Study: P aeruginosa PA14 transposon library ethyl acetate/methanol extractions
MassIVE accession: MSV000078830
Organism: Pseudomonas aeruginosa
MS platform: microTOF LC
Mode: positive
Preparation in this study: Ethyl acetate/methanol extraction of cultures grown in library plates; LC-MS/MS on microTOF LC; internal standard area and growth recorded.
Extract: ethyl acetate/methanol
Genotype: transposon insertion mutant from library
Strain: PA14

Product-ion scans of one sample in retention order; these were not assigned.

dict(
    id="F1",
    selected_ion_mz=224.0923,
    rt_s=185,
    mz_array=[208.0581, 207.0561, 197.0764, 196.0900, 181.0760, 180.0636, 179.0607, 178.0495, 171.0582, 170.0615, 153.0496, 152.0492, 128.0521, 121.0183],
    intensity_array=[109, 494, 81, 38, 97, 301, 999, 36, 46, 50, 48, 71, 47, 24]
)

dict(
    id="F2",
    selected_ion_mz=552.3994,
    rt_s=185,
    mz_array=[442.2125, 363.1602, 342.2504, 324.2257, 306.2265, 246.1281, 230.1633, 229.1548, 222.1435, 212.1427, 211.1450, 184.1479, 183.1523, 126.0549],
    intensity_array=[45, 47, 65, 106, 49, 43, 127, 999, 49, 50, 450, 40, 118, 93]
)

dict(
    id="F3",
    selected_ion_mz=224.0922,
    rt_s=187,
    mz_array=[208.0596, 207.0549, 197.0776, 196.0901, 181.0762, 180.0662, 179.0581, 178.0326, 171.0604, 170.0650, 153.0464, 152.0507, 128.0522, 81.0714],
    intensity_array=[74, 623, 106, 70, 199, 168, 999, 64, 53, 64, 57, 87, 87, 55]
)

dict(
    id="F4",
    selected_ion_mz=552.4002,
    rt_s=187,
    mz_array=[439.2955, 342.2325, 325.2276, 324.2311, 299.1726, 230.1669, 229.1562, 215.1880, 212.1433, 211.1436, 183.1515, 166.1445, 165.1355, 70.0672],
    intensity_array=[77, 177, 86, 208, 74, 103, 999, 91, 168, 565, 434, 79, 84, 93]
)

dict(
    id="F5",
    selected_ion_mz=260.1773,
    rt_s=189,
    mz_array=[258.1585, 215.1378, 202.1259, 188.0644, 186.0881, 176.0665, 175.0611, 172.0850, 162.0565, 159.0693, 158.0627, 147.0647, 146.0660, 130.0688],
    intensity_array=[110, 79, 82, 217, 168, 348, 999, 166, 75, 462, 86, 79, 105, 82]
)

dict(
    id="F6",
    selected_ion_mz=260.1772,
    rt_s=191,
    mz_array=[188.0697, 186.0902, 176.0670, 175.0624, 174.0500, 172.0767, 162.0547, 159.0673, 158.0515, 147.0691, 146.0573, 133.0516, 130.0655, 120.0879],
    intensity_array=[109, 224, 163, 999, 74, 442, 292, 778, 137, 224, 280, 84, 356, 94]
)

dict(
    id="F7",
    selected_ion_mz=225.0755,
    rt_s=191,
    mz_array=[208.0452, 207.0573, 206.0134, 197.0685, 181.0593, 180.0695, 179.0609, 178.0327, 170.0538, 153.0429, 152.0566, 150.0370, 142.1080],
    intensity_array=[97, 381, 66, 43, 69, 74, 999, 273, 72, 92, 51, 107, 66]
)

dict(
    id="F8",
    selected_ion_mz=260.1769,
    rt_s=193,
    mz_array=[198.0909, 188.0735, 186.0886, 184.0746, 176.0660, 175.0648, 173.0823, 162.0575, 160.0729, 159.0679, 158.0645, 147.0691, 146.0586, 130.0654],
    intensity_array=[126, 238, 242, 242, 158, 999, 247, 299, 226, 800, 311, 295, 277, 133]
)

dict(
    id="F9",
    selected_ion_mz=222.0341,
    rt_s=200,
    mz_array=[207.0583, 204.0166, 197.0640, 196.0810, 179.0595, 178.0239, 177.0218, 176.0141, 174.0998, 171.0553, 163.0859, 153.0463, 121.0112, 104.0459],
    intensity_array=[383, 113, 102, 109, 999, 113, 106, 257, 109, 98, 106, 102, 120, 102]
)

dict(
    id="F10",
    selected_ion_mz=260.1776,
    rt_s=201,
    mz_array=[258.1492, 198.0900, 188.0693, 187.0928, 186.0874, 176.0690, 175.0620, 172.0755, 168.0808, 163.0616, 162.0576, 159.0677, 158.0609, 147.0636],
    intensity_array=[130, 61, 187, 127, 434, 91, 999, 115, 69, 63, 168, 943, 90, 83]
)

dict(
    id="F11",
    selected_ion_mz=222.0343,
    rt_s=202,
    mz_array=[207.0553, 197.0709, 181.0731, 179.0601, 176.0171, 171.0605, 170.0616, 169.0325, 152.0490, 149.0048, 146.0629, 137.0997, 129.0205, 102.0339],
    intensity_array=[683, 68, 51, 999, 51, 42, 85, 38, 150, 40, 52, 51, 42, 61]
)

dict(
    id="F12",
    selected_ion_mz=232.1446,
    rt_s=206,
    mz_array=[187.1007, 186.0877, 176.0746, 175.0606, 173.0839, 172.0767, 170.0617, 162.0562, 160.0723, 159.0688, 158.0623, 151.0346, 144.0412, 116.0501],
    intensity_array=[283, 479, 185, 397, 232, 597, 201, 309, 288, 999, 324, 175, 221, 170]
)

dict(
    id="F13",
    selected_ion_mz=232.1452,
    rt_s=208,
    mz_array=[200.1004, 188.0729, 176.0738, 175.0653, 171.1025, 161.0659, 148.0729, 147.0630, 146.0632, 133.0480, 131.0704, 123.0887, 92.0542, 74.9702],
    intensity_array=[117, 114, 136, 999, 149, 126, 88, 143, 117, 104, 88, 123, 91, 117]
)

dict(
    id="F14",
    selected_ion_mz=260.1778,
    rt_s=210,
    mz_array=[189.0791, 188.0727, 187.0948, 186.0896, 184.0795, 176.0664, 175.0632, 172.0763, 162.0540, 160.0725, 159.0694, 158.0599, 147.0685, 146.0595],
    intensity_array=[55, 426, 106, 373, 113, 183, 999, 242, 193, 208, 658, 111, 209, 109]
)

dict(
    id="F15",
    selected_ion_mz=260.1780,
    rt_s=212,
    mz_array=[189.0748, 188.0714, 186.0873, 184.0716, 176.0630, 175.0632, 174.0663, 172.0710, 163.0556, 162.0548, 159.0706, 158.0579, 147.0696, 146.0613],
    intensity_array=[144, 211, 308, 68, 105, 999, 76, 286, 68, 169, 713, 97, 223, 163]
)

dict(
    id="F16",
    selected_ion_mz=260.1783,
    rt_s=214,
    mz_array=[258.1534, 188.0699, 186.0887, 184.0719, 176.0667, 175.0635, 173.0779, 172.0768, 162.0563, 160.0747, 159.0676, 158.0596, 147.0685, 146.0602],
    intensity_array=[160, 379, 335, 115, 276, 999, 91, 241, 188, 153, 928, 197, 204, 138]
)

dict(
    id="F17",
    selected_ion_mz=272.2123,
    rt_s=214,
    mz_array=[270.1826, 226.0941, 198.0930, 188.0696, 186.0906, 185.0781, 184.0747, 173.0774, 172.0721, 168.0755, 160.0803, 159.0697, 147.0815, 86.0641],
    intensity_array=[999, 195, 174, 179, 131, 563, 516, 284, 421, 158, 131, 857, 163, 153]
)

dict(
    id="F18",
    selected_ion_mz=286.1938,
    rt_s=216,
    mz_array=[284.2032, 270.1849, 226.1276, 198.0882, 186.0791, 177.0476, 175.0622, 172.0741, 162.0565, 159.0684, 145.0480, 142.0697, 130.0614, 123.1169],
    intensity_array=[146, 686, 163, 999, 227, 163, 480, 424, 206, 626, 154, 154, 150, 154]
)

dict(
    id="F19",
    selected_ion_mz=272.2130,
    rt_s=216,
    mz_array=[270.1862, 200.1003, 198.0910, 188.0697, 186.0878, 185.0840, 184.0765, 178.0498, 175.0624, 172.0748, 159.0678, 147.0662, 146.0594, 144.0477],
    intensity_array=[988, 131, 218, 252, 533, 529, 676, 139, 255, 601, 999, 176, 184, 195]
)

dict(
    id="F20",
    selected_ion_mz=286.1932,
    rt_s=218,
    mz_array=[270.1884, 228.1404, 200.0733, 199.1008, 198.0931, 186.0614, 185.0786, 184.0787, 175.0593, 172.0760, 162.0567, 159.0685, 158.0607, 146.0554],
    intensity_array=[638, 185, 341, 356, 482, 234, 170, 960, 395, 594, 253, 999, 244, 180]
)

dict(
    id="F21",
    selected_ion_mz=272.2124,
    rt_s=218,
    mz_array=[270.1900, 212.1075, 198.0948, 188.0698, 185.0864, 184.0772, 175.0633, 173.0840, 172.0751, 168.0779, 160.0713, 159.0695, 145.0480, 106.0648],
    intensity_array=[637, 101, 101, 195, 192, 459, 148, 148, 338, 133, 101, 999, 99, 94]
)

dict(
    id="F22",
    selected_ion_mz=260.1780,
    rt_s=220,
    mz_array=[258.1543, 198.0912, 189.0688, 188.0724, 186.0879, 184.0776, 176.0680, 175.0625, 172.0760, 162.0574, 159.0679, 158.0611, 147.0674, 146.0609],
    intensity_array=[97, 92, 96, 116, 214, 164, 177, 854, 236, 155, 999, 171, 156, 151]
)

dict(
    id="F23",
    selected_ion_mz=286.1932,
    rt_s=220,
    mz_array=[270.1883, 226.1230, 199.0937, 198.0922, 188.0697, 186.0573, 184.0785, 183.0674, 175.0631, 174.0498, 162.0556, 159.0676, 156.0810, 146.0573],
    intensity_array=[386, 263, 314, 999, 406, 446, 275, 314, 605, 223, 554, 765, 267, 374]
)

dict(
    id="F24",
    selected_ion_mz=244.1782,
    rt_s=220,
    mz_array=[242.1516, 226.1135, 202.0819, 200.1136, 186.0910, 184.0779, 175.0861, 174.0917, 173.0849, 172.0757, 168.0810, 162.0586, 160.0690, 159.0706],
    intensity_array=[149, 135, 92, 103, 168, 217, 106, 111, 133, 195, 160, 217, 222, 999]
)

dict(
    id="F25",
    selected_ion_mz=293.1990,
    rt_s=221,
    mz_array=[275.1983, 274.1891, 273.1618, 238.0954, 210.1781, 172.0792, 162.0947, 149.0703, 133.1215, 133.0504, 132.0440, 128.1172, 120.0598, 100.0225],
    intensity_array=[73, 79, 56, 79, 59, 104, 90, 99, 54, 93, 999, 82, 62, 104]
)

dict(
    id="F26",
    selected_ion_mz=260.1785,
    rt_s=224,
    mz_array=[258.1482, 242.1525, 188.0731, 186.0888, 176.0675, 175.0624, 173.0791, 172.0759, 162.0560, 160.0715, 159.0681, 158.0610, 147.0676, 146.0624],
    intensity_array=[76, 55, 139, 313, 105, 534, 56, 251, 239, 102, 999, 202, 114, 81]
)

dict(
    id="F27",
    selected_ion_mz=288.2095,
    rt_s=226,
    mz_array=[286.1815, 270.1877, 268.1702, 199.0943, 198.0907, 186.0750, 185.0802, 184.0746, 183.0670, 175.0614, 172.0755, 163.0599, 159.0664, 158.0542],
    intensity_array=[999, 354, 124, 110, 381, 162, 247, 287, 171, 370, 332, 132, 783, 132]
)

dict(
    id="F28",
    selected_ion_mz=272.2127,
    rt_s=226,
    mz_array=[270.1851, 210.0948, 200.0642, 199.1007, 198.0896, 186.0923, 185.0816, 184.0759, 175.0664, 173.0835, 172.0751, 166.0543, 160.0737, 159.0694],
    intensity_array=[977, 71, 71, 92, 185, 167, 291, 602, 98, 303, 442, 61, 159, 999]
)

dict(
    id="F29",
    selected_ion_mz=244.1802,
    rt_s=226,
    mz_array=[202.1250, 187.0571, 186.0590, 185.0931, 184.0811, 177.0391, 175.0641, 172.0774, 160.0723, 159.0677, 158.0669, 157.0465, 144.0594, 118.0637],
    intensity_array=[103, 93, 365, 93, 251, 107, 248, 479, 162, 999, 93, 107, 86, 79]
)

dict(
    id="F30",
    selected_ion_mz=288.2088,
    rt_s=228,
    mz_array=[286.1829, 271.1887, 270.1871, 198.0924, 184.0771, 176.0697, 175.0631, 173.0788, 172.0754, 162.0536, 160.0727, 159.0686, 158.0594, 134.0570],
    intensity_array=[406, 133, 999, 312, 341, 61, 225, 89, 184, 123, 132, 642, 59, 61]
)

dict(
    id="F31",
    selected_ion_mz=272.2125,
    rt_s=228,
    mz_array=[270.1865, 212.1075, 199.0901, 198.0925, 186.0876, 185.0808, 184.0749, 175.0677, 173.0855, 172.0766, 162.0621, 160.0736, 159.0686, 158.0641],
    intensity_array=[999, 105, 108, 129, 222, 243, 640, 93, 192, 719, 93, 140, 693, 157]
)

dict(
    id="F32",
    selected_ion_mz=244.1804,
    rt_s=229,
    mz_array=[242.1515, 225.0411, 200.0731, 176.0607, 175.0640, 174.0532, 173.0860, 172.0782, 169.0823, 160.0716, 159.0684, 147.0738, 146.0591, 145.0556],
    intensity_array=[185, 114, 163, 128, 449, 136, 334, 735, 123, 510, 999, 242, 123, 246]
)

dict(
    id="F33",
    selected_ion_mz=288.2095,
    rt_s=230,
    mz_array=[286.1796, 271.1890, 270.1873, 198.0909, 188.0694, 186.0547, 184.0766, 183.0684, 175.0642, 172.0791, 162.0584, 160.0717, 159.0688, 158.0623],
    intensity_array=[689, 271, 936, 382, 196, 309, 689, 245, 377, 276, 215, 234, 999, 179]
)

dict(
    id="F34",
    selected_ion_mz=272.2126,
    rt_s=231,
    mz_array=[270.1867, 214.1261, 198.0925, 188.0757, 186.0896, 185.0853, 184.0772, 183.0735, 176.0649, 175.0628, 173.0851, 172.0761, 159.0682, 130.0723],
    intensity_array=[760, 76, 71, 57, 323, 405, 958, 75, 64, 164, 95, 290, 999, 57]
)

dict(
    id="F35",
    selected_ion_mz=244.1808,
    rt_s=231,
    mz_array=[242.1642, 188.0760, 185.0832, 184.0755, 176.0649, 175.0629, 173.0889, 172.0745, 161.0735, 160.0706, 159.0704, 147.0814, 143.0664, 128.0665],
    intensity_array=[168, 183, 124, 257, 148, 811, 168, 589, 198, 168, 999, 168, 119, 153]
)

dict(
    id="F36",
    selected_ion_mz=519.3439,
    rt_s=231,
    mz_array=[351.1866, 349.1709, 308.0349, 276.0341, 275.1242, 272.1977, 261.1682, 260.1647, 259.1553, 258.1492, 194.1313, 174.0578, 163.0534, 162.0538],
    intensity_array=[27, 30, 30, 28, 27, 35, 174, 999, 52, 341, 38, 29, 40, 28]
)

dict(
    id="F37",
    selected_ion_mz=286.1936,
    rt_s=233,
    mz_array=[284.2009, 212.1045, 199.0946, 198.0902, 186.0623, 185.0806, 184.0728, 183.0681, 175.0626, 174.0524, 172.0721, 162.0537, 160.0704, 159.0673],
    intensity_array=[411, 414, 331, 899, 541, 405, 747, 292, 552, 290, 687, 717, 268, 999]
)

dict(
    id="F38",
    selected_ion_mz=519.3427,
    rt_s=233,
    mz_array=[385.2281, 261.1695, 260.1645, 258.1537, 198.0902, 186.0589, 162.0539, 159.0737, 111.0918],
    intensity_array=[29, 208, 999, 103, 20, 23, 20, 20, 24]
)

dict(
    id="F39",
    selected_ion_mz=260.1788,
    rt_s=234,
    mz_array=[258.1511, 198.0918, 188.0705, 186.0900, 184.0742, 176.0670, 175.0635, 172.0756, 162.0551, 160.0712, 159.0686, 158.0599, 147.0684, 146.0600],
    intensity_array=[120, 148, 243, 414, 113, 143, 999, 207, 240, 180, 914, 212, 170, 130]
)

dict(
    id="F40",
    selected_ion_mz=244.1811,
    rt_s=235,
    mz_array=[242.1555, 203.0863, 202.0846, 186.0722, 185.0840, 184.0752, 175.0627, 173.0792, 172.0768, 160.0712, 159.0674, 158.0551, 144.0439, 130.0650],
    intensity_array=[156, 24, 28, 29, 45, 211, 36, 138, 284, 94, 999, 52, 36, 60]
)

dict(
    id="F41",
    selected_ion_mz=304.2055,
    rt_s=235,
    mz_array=[288.1789, 287.1878, 286.1763, 281.0765, 247.1289, 240.1449, 202.0884, 201.0748, 198.0810, 186.0548, 172.0748, 162.0556, 159.0637, 137.0697],
    intensity_array=[84, 188, 999, 84, 87, 161, 119, 97, 166, 121, 99, 144, 290, 87]
)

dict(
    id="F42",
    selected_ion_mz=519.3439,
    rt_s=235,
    mz_array=[493.3234, 408.9255, 362.9292, 276.1506, 262.1740, 261.1647, 260.1649, 259.1465, 258.1486, 198.0943, 172.0705, 162.0538, 160.0720, 95.0437],
    intensity_array=[32, 35, 34, 32, 41, 125, 999, 23, 238, 31, 59, 29, 33, 35]
)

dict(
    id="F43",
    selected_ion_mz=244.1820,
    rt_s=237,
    mz_array=[188.0639, 187.0609, 186.0536, 184.0748, 173.0816, 172.0757, 160.0736, 159.0678, 158.0603, 146.0630, 130.0639],
    intensity_array=[22, 26, 106, 27, 150, 397, 175, 999, 44, 25, 31]
)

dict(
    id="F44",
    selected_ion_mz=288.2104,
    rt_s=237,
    mz_array=[286.1798, 270.1886, 202.0870, 198.0926, 186.0836, 184.0767, 183.0700, 175.0629, 174.0553, 172.0727, 162.0562, 160.0720, 159.0682, 130.0652],
    intensity_array=[999, 111, 181, 265, 180, 273, 292, 413, 110, 180, 224, 203, 733, 124]
)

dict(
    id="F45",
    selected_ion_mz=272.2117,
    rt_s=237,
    mz_array=[270.1849, 199.0989, 198.0913, 188.0773, 186.0847, 185.0845, 184.0764, 175.0660, 173.0819, 172.0762, 168.0830, 160.0751, 159.0695, 158.0612],
    intensity_array=[999, 106, 115, 65, 113, 368, 619, 148, 261, 509, 80, 176, 816, 130]
)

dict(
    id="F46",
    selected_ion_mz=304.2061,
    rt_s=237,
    mz_array=[302.1813, 287.1842, 286.1806, 202.0828, 198.0909, 188.0679, 184.0792, 183.0707, 176.0717, 175.0663, 172.0752, 163.0601, 159.0677, 130.0652],
    intensity_array=[60, 267, 999, 57, 160, 58, 183, 74, 151, 190, 53, 53, 268, 137]
)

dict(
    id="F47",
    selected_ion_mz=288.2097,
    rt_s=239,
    mz_array=[286.1823, 198.0911, 188.0733, 186.0842, 184.0765, 183.0733, 176.0667, 175.0622, 172.0768, 162.0566, 160.0732, 159.0673, 158.0582, 146.0601],
    intensity_array=[988, 384, 293, 255, 417, 181, 231, 475, 252, 268, 247, 999, 167, 124]
)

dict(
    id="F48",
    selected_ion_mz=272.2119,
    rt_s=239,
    mz_array=[270.1859, 202.0889, 198.0900, 188.0738, 186.0907, 185.0842, 184.0742, 175.0647, 173.0820, 172.0763, 160.0696, 159.0684, 158.0563, 146.0632],
    intensity_array=[523, 42, 60, 53, 124, 173, 431, 53, 179, 326, 84, 999, 36, 41]
)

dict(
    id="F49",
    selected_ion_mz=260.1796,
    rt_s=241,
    mz_array=[214.1236, 200.1068, 188.0709, 186.0916, 176.0678, 175.0636, 173.0813, 172.0759, 162.0551, 160.0715, 159.0693, 158.0608, 147.0666, 130.0648],
    intensity_array=[67, 63, 124, 514, 107, 453, 68, 319, 317, 161, 999, 172, 108, 61]
)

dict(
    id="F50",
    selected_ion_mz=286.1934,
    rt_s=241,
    mz_array=[240.1380, 200.1018, 198.0891, 188.0685, 185.0811, 184.0771, 183.0691, 175.0627, 174.0596, 172.0736, 162.0537, 160.0759, 159.0684, 158.0584],
    intensity_array=[206, 222, 545, 243, 230, 715, 195, 448, 185, 384, 323, 189, 999, 238]
)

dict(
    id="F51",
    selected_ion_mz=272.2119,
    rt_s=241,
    mz_array=[270.1840, 198.0923, 186.0857, 185.0831, 184.0753, 175.0625, 173.0799, 172.0731, 168.0806, 162.0609, 160.0731, 159.0686, 158.0560, 146.0620],
    intensity_array=[999, 127, 174, 444, 793, 192, 181, 750, 115, 91, 232, 987, 170, 84]
)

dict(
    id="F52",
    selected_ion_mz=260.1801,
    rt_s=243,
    mz_array=[188.0716, 187.0945, 186.0900, 176.0670, 175.0635, 173.0804, 172.0762, 162.0549, 160.0714, 159.0689, 158.0614, 147.0677, 146.0600, 130.0672],
    intensity_array=[103, 72, 458, 125, 367, 71, 305, 271, 134, 999, 176, 92, 76, 74]
)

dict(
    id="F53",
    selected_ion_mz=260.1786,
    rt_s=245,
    mz_array=[258.1600, 189.0752, 188.0717, 186.0836, 176.0670, 175.0634, 172.0753, 162.0561, 159.0684, 158.0618, 148.0731, 147.0677, 146.0607, 130.0667],
    intensity_array=[43, 82, 261, 90, 166, 999, 81, 75, 251, 52, 43, 286, 151, 53]
)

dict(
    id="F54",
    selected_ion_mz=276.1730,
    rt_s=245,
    mz_array=[274.1808, 273.2049, 202.0861, 188.0722, 186.0897, 178.0518, 176.0671, 175.0644, 172.0752, 162.0572, 159.0673, 147.0683, 146.0596, 133.0502],
    intensity_array=[829, 68, 126, 290, 111, 252, 193, 999, 127, 128, 370, 147, 129, 69]
)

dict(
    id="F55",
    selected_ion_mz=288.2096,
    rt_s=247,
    mz_array=[286.1795, 198.0926, 189.0773, 188.0722, 186.0823, 185.0836, 184.0756, 183.0684, 175.0623, 172.0757, 162.0565, 160.0715, 159.0669, 158.0608],
    intensity_array=[999, 456, 139, 191, 222, 134, 280, 176, 383, 171, 243, 155, 709, 150]
)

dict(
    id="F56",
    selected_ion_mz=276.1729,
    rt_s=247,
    mz_array=[274.1817, 273.2107, 229.1659, 202.0861, 189.0745, 188.0720, 186.0884, 176.0684, 175.0636, 173.0794, 162.0526, 159.0669, 147.0659, 146.0628],
    intensity_array=[930, 124, 90, 207, 132, 173, 158, 84, 999, 162, 190, 404, 100, 133]
)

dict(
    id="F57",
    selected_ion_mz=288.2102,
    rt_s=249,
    mz_array=[286.1815, 199.0978, 198.0925, 186.0641, 185.0805, 184.0736, 183.0690, 175.0648, 172.0765, 168.0807, 162.0565, 160.0755, 159.0685, 158.0615],
    intensity_array=[999, 169, 729, 360, 216, 508, 266, 507, 346, 170, 316, 185, 768, 187]
)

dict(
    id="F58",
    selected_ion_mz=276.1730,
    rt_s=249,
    mz_array=[274.1820, 202.0869, 200.1090, 188.0716, 186.0912, 176.0666, 175.0636, 174.0494, 172.0837, 162.0562, 159.0698, 158.0623, 147.0672, 146.0579],
    intensity_array=[826, 149, 84, 126, 107, 133, 999, 55, 81, 78, 222, 137, 75, 61]
)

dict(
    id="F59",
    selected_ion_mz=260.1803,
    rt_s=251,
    mz_array=[189.0777, 188.0715, 186.0581, 176.0671, 175.0647, 174.0565, 148.0706, 147.0687, 146.0602, 133.0527, 130.0654],
    intensity_array=[71, 269, 30, 151, 999, 25, 22, 295, 127, 20, 25]
)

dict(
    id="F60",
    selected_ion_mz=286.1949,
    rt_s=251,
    mz_array=[212.1096, 199.0969, 198.0922, 188.0734, 186.0629, 185.0815, 184.0761, 183.0685, 175.0636, 172.0749, 162.0567, 159.0691, 158.0609, 146.0596],
    intensity_array=[191, 227, 871, 218, 468, 314, 706, 468, 336, 394, 375, 999, 473, 204]
)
